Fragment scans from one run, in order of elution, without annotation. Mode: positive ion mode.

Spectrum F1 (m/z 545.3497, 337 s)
527.4429 | 100; 463.1684 | 51; 487.2607 | 39; 528.3578 | 35; 357.3363 | 35; 444.4123 | 27; 486.2133 | 22; 429.2845 | 21; 224.0088 | 19; 460.7189 | 19; 206.1489 | 18; 414.0553 | 18; 305.1795 | 17; 469.0392 | 17; 464.7975 | 13; 425.3420 | 11; 503.6930 | 11; 265.2993 | 10; 358.1042 | 10; 509.4014 | 10; 501.0172 | 10; 369.4462 | 8; 184.2375 | 8; 236.1459 | 7; 363.3289 | 7; 458.2985 | 6; 128.8692 | 6; 359.1432 | 6; 427.1291 | 5; 215.2455 | 5; 416.3156 | 5; 371.2953 | 4; 166.1044 | 4; 433.2434 | 3

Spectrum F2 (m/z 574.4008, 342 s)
375.1714 | 100; 431.2338 | 70; 487.2968 | 21; 164.9205 | 7; 377.1981 | 5; 395.2014 | 5; 410.8485 | 4; 267.1129 | 3; 203.8801 | 3; 261.3221 | 3; 568.3029 | 3; 531.8129 | 3; 174.0674 | 3

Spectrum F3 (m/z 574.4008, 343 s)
487.2135 | 100; 431.1570 | 32; 556.4022 | 24; 557.3651 | 13; 488.9961 | 10; 514.1569 | 9; 555.4571 | 8; 517.2166 | 7; 511.2724 | 6; 516.0999 | 6; 375.1613 | 3; 538.3520 | 3; 377.0923 | 2; 458.1000 | 2; 459.2219 | 2; 515.0591 | 2; 541.4669 | 2

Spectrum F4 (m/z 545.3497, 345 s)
487.2087 | 100; 484.9901 | 90; 527.4540 | 88; 505.5012 | 88; 486.4626 | 62; 485.7776 | 61; 135.1127 | 60; 501.8845 | 55; 460.3609 | 53; 469.2894 | 50; 186.0834 | 49; 371.1243 | 47; 339.3657 | 45; 338.1315 | 41; 406.1961 | 38; 355.2606 | 37; 483.4073 | 36; 319.3875 | 35; 440.5411 | 30; 128.9799 | 30; 443.4023 | 28; 501.2075 | 27; 271.2785 | 27; 267.0595 | 26; 464.0095 | 26; 381.0102 | 25; 417.3301 | 24; 526.7230 | 23; 509.3817 | 23; 361.3275 | 20; 463.3648 | 15; 314.8557 | 13; 528.5782 | 13; 185.1976 | 12; 372.2989 | 11; 387.2146 | 10

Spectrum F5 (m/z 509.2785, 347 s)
453.2611 | 100; 491.4246 | 60; 449.3000 | 32; 339.2953 | 17; 490.5694 | 14; 473.4446 | 12; 451.2919 | 12; 465.0405 | 10; 477.3245 | 10; 454.2732 | 9; 427.0446 | 9; 492.4777 | 8; 421.3359 | 8; 467.3666 | 7; 329.2291 | 6; 397.1298 | 6; 424.1941 | 6; 311.2743 | 5; 227.2654 | 5; 229.1982 | 5; 481.3308 | 4; 422.3203 | 4; 344.9911 | 4; 367.2992 | 4; 447.1707 | 4; 341.3398 | 4; 455.3333 | 4; 209.1844 | 3; 283.3162 | 3; 319.3513 | 3; 321.3723 | 3; 347.2839 | 3; 431.4281 | 3; 340.2440 | 3; 351.3509 | 3; 375.2180 | 3

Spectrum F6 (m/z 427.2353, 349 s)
345.1339 | 100; 409.3112 | 91; 315.1922 | 38; 410.4178 | 33; 369.1309 | 32; 367.3463 | 23; 287.2784 | 17; 129.1445 | 15; 408.2910 | 12; 245.1203 | 11; 390.7253 | 10; 391.4368 | 8; 340.2578 | 8; 313.3185 | 8; 392.3530 | 8; 209.2296 | 6; 311.3784 | 6; 420.8439 | 6; 241.2636 | 5; 399.4925 | 5; 412.1897 | 5; 309.3182 | 5; 123.1284 | 5; 281.3064 | 5; 364.3610 | 5; 337.7664 | 4; 200.2067 | 4; 324.2589 | 4; 261.1400 | 4; 370.1760 | 4; 257.1364 | 4; 381.3395 | 4; 141.1345 | 3; 326.6917 | 3; 270.1706 | 3; 307.3052 | 3

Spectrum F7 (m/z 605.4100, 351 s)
164.9206 | 100; 128.9540 | 90; 547.2325 | 89; 289.2516 | 60; 147.0810 | 44; 528.0364 | 40; 363.2905 | 33; 490.0647 | 33; 508.9161 | 32; 174.8768 | 32; 285.0687 | 31; 417.3322 | 30; 532.5000 | 29

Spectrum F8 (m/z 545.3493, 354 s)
536.8270 | 100; 527.3572 | 97; 185.1111 | 96; 387.1042 | 63; 371.2428 | 57; 463.0305 | 57; 485.3129 | 54; 315.0305 | 49; 301.1978 | 44; 128.9171 | 40; 500.9476 | 39; 487.3559 | 37; 509.5331 | 35; 247.1266 | 32; 268.9487 | 32; 457.4400 | 32; 458.9363 | 30; 502.8229 | 26; 408.8598 | 22; 528.4502 | 15; 265.0876 | 15; 423.2039 | 13; 266.2368 | 12

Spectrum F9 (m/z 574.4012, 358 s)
487.1884 | 100; 431.1381 | 30; 556.3890 | 14; 452.3879 | 9; 451.2737 | 7; 574.4081 | 5; 557.4163 | 5; 420.3988 | 5; 555.6028 | 4; 375.0834 | 3; 492.2527 | 3; 516.3762 | 3; 514.2255 | 3; 515.3141 | 2; 488.9354 | 2

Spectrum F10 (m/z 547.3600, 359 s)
529.5118 | 100; 530.4008 | 53; 538.4664 | 26; 487.3618 | 20; 489.3154 | 16; 488.3724 | 13; 511.5681 | 12; 475.4275 | 12; 455.3849 | 11; 528.5867 | 10; 279.2337 | 10; 465.3301 | 8; 515.3579 | 8; 432.4319 | 7; 493.5186 | 6; 471.3457 | 6; 323.2352 | 6; 359.4069 | 5; 404.3932 | 5; 339.3608 | 5; 389.3371 | 4; 435.2002 | 4; 503.3020 | 4; 460.3852 | 4; 485.5596 | 4; 531.2006 | 4; 267.2212 | 4; 442.2580 | 4; 502.2618 | 3; 405.6906 | 3; 371.2621 | 3; 527.1974 | 3; 449.2381 | 3; 357.2632 | 3; 329.1871 | 3; 490.1950 | 3

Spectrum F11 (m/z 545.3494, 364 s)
526.4141 | 100; 527.4940 | 69; 184.0776 | 26; 513.3278 | 22; 487.1484 | 21; 483.4031 | 17; 359.1917 | 11; 485.1048 | 11; 501.7342 | 8; 185.0840 | 6; 463.9149 | 4; 187.1928 | 4; 389.2868 | 3; 363.3815 | 3

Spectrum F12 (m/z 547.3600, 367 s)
487.3968 | 100; 530.4084 | 91; 529.3013 | 79; 488.3458 | 50; 184.1115 | 24; 432.3541 | 23; 538.4899 | 18; 431.2776 | 12; 419.2784 | 10; 513.2702 | 9; 504.4687 | 8; 384.4624 | 8; 460.4308 | 8; 339.3091 | 7; 377.2174 | 7; 233.2625 | 7; 489.3744 | 7; 313.1444 | 7; 475.9383 | 7; 335.3541 | 6; 485.1837 | 6; 284.2491 | 5; 389.1956 | 5; 510.4849 | 5; 503.6035 | 5; 391.3730 | 5; 462.4792 | 5; 305.2587 | 4; 371.3569 | 4; 511.5761 | 4; 434.7681 | 4; 447.4971 | 4; 244.2590 | 4; 472.3660 | 4; 407.3779 | 3; 376.2150 | 3

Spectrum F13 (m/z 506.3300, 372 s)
433.2409 | 100; 377.1782 | 73; 489.3037 | 69; 376.1747 | 46; 432.2380 | 30; 375.1713 | 7; 184.0728 | 6; 320.1113 | 3; 104.1067 | 2; 367.3991 | 2; 350.7209 | 2; 470.7840 | 2

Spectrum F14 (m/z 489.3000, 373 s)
377.1778 | 100; 376.1755 | 53; 320.1124 | 16; 321.1151 | 15; 433.2416 | 14; 375.1696 | 9; 319.1096 | 6; 266.1253 | 3; 432.2388 | 3; 267.1336 | 3; 133.0856 | 2

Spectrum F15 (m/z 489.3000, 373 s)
433.2997 | 100; 432.3221 | 30; 377.2227 | 11; 376.2624 | 7; 472.3234 | 6; 471.3298 | 6; 431.3572 | 3

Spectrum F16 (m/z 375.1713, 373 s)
319.1094 | 100; 375.1718 | 58; 263.0469 | 46

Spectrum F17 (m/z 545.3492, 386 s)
184.0732 | 100; 185.0771 | 19; 545.3558 | 5; 128.9534 | 3; 104.1066 | 2; 527.4211 | 2

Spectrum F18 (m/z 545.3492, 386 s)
527.3726 | 100; 184.0751 | 57; 185.0791 | 21; 487.2623 | 21; 463.3758 | 11; 485.2400 | 11; 528.4482 | 11; 460.2628 | 7; 387.1647 | 7; 491.7246 | 7; 526.5317 | 7; 509.5373 | 6; 513.4675 | 5; 385.3382 | 5; 469.5378 | 5; 501.5173 | 4; 461.2133 | 4; 483.5872 | 3; 247.2650 | 3; 536.5409 | 3; 317.2841 | 3; 486.0768 | 3; 429.1815 | 3; 508.3558 | 2; 464.3796 | 2; 504.7239 | 2; 409.3486 | 2; 426.9904 | 2; 384.2328 | 2; 343.2624 | 2; 498.5262 | 2; 187.1096 | 2; 357.3388 | 2; 503.4153 | 2; 517.7290 | 2; 500.9013 | 2

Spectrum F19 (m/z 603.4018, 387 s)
128.9532 | 100; 521.2448 | 54; 231.7868 | 37; 472.3973 | 36; 576.4288 | 34; 540.9190 | 32; 432.2015 | 30; 530.1459 | 30; 100.8607 | 30; 101.1049 | 30; 210.1652 | 30; 401.2393 | 29; 287.0319 | 29; 144.8978 | 28; 209.2591 | 28

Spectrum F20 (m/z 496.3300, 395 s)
478.2788 | 100; 477.3176 | 51; 184.0268 | 29; 185.0135 | 11; 104.0575 | 8; 186.0036 | 6; 476.3198 | 4; 105.0483 | 3

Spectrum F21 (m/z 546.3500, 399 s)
529.4007 | 100; 528.4186 | 55; 184.0935 | 49; 527.4082 | 22; 185.0712 | 19; 186.0739 | 11; 403.2437 | 3

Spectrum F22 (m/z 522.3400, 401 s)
184.0732 | 100; 185.0770 | 37; 186.0777 | 26; 504.3358 | 4; 104.1069 | 3; 458.4061 | 3; 486.4006 | 2

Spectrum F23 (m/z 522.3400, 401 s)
504.3370 | 100; 184.0629 | 93; 185.0522 | 39; 503.4058 | 28; 186.0546 | 25; 502.3590 | 4; 485.4039 | 4; 486.3968 | 4; 457.4124 | 3; 467.4458 | 2

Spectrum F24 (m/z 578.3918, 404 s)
520.3315 | 100; 560.4426 | 13; 561.4339 | 11; 559.5711 | 7; 523.2938 | 4; 496.2944 | 4

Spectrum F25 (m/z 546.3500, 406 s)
184.0733 | 100; 104.1068 | 43; 546.3459 | 36; 185.0770 | 34; 186.0777 | 21; 105.1101 | 14; 528.3363 | 12

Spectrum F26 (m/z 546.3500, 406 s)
527.3777 | 100; 528.3220 | 64; 184.0328 | 31; 529.3175 | 15; 185.0437 | 9; 186.0356 | 3; 526.4268 | 2

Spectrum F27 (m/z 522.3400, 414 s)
184.0732 | 100; 104.1068 | 43; 185.0769 | 39; 186.0777 | 26; 105.1101 | 14; 522.3461 | 14; 504.3354 | 9; 339.2800 | 2

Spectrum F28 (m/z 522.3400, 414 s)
504.3814 | 100; 503.3824 | 33; 184.0767 | 23; 185.0761 | 10; 186.1025 | 6; 502.4672 | 4

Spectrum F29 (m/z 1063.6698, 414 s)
184.0733 | 100; 104.1068 | 70; 520.3399 | 40; 544.3391 | 40; 484.2516 | 16; 483.2485 | 12; 502.3289 | 9; 526.3293 | 8; 485.2538 | 8; 543.3243 | 4; 258.1099 | 3; 124.9999 | 3; 542.3234 | 3; 105.1099 | 2

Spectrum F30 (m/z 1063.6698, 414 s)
544.3058 | 100; 520.3327 | 80; 647.4072 | 27; 623.4319 | 24; 543.3132 | 21; 542.3116 | 15; 502.3713 | 13; 526.3038 | 12; 558.3525 | 7; 534.3896 | 6; 484.2275 | 5; 483.2172 | 3; 485.2595 | 3

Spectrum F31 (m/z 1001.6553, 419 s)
184.0733 | 100; 104.1068 | 60; 482.3239 | 51; 520.3397 | 49; 502.3290 | 9; 464.3137 | 8; 258.1105 | 3; 124.9998 | 3

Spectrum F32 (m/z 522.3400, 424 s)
461.2039 | 100; 184.0733 | 94; 522.3451 | 49; 104.1068 | 45; 185.0770 | 37; 186.0778 | 25; 167.9798 | 20; 105.1102 | 17; 504.3358 | 13; 479.2112 | 4; 185.9910 | 2

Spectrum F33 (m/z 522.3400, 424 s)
461.2002 | 100; 504.3693 | 97; 184.0452 | 16; 185.0621 | 6; 186.0363 | 5; 503.5334 | 5; 462.2922 | 3; 502.3722 | 3; 167.9406 | 2

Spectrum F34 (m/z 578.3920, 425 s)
520.3577 | 100; 559.5085 | 38; 560.4966 | 29; 541.5644 | 6; 279.3311 | 6; 561.5269 | 6; 147.1025 | 6; 542.5659 | 5; 165.2159 | 5; 403.3357 | 5; 535.2153 | 5; 355.2827 | 5; 523.5436 | 5; 421.3979 | 4; 211.1674 | 3; 245.2844 | 3; 263.1462 | 3; 422.5106 | 2; 524.5841 | 2; 404.4303 | 2; 280.2634 | 2; 192.9934 | 2; 349.4201 | 2

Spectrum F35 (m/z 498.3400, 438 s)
184.0732 | 100; 185.0769 | 40; 186.0777 | 32; 480.3351 | 3; 104.1067 | 3; 498.3461 | 3

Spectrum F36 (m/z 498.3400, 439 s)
480.3499 | 100; 184.0726 | 93; 185.0751 | 38; 479.3788 | 35; 186.0621 | 26; 478.3824 | 5

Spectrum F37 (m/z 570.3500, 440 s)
184.0733 | 100; 104.1068 | 50; 570.3553 | 16; 510.2675 | 10; 552.3454 | 9; 511.2702 | 6; 258.1101 | 2

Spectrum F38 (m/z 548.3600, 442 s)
530.4023 | 100; 529.4586 | 20; 184.0847 | 18; 185.0891 | 6; 186.1523 | 4; 528.4153 | 3

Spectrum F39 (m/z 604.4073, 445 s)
460.2513 | 100; 519.3246 | 72; 146.9817 | 45; 184.0732 | 43; 314.2768 | 18; 104.1067 | 18; 459.2469 | 15; 268.1307 | 13; 437.2010 | 10; 485.2622 | 6; 283.8711 | 4; 274.2469 | 4; 535.7708 | 4; 544.3339 | 4; 568.4892 | 3; 206.9731 | 3; 385.8472 | 3; 542.7094 | 3; 325.9253 | 3; 352.1144 | 3; 542.7763 | 3

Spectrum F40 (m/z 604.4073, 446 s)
519.3233 | 100; 546.3285 | 28; 586.3594 | 13; 587.3628 | 10; 544.3695 | 10; 492.2891 | 9; 268.1149 | 6; 545.3188 | 6; 520.3635 | 5; 518.3290 | 4; 522.2101 | 4; 491.2870 | 4; 184.0858 | 4; 569.3328 | 2

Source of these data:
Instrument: LTQ Velos ETD
This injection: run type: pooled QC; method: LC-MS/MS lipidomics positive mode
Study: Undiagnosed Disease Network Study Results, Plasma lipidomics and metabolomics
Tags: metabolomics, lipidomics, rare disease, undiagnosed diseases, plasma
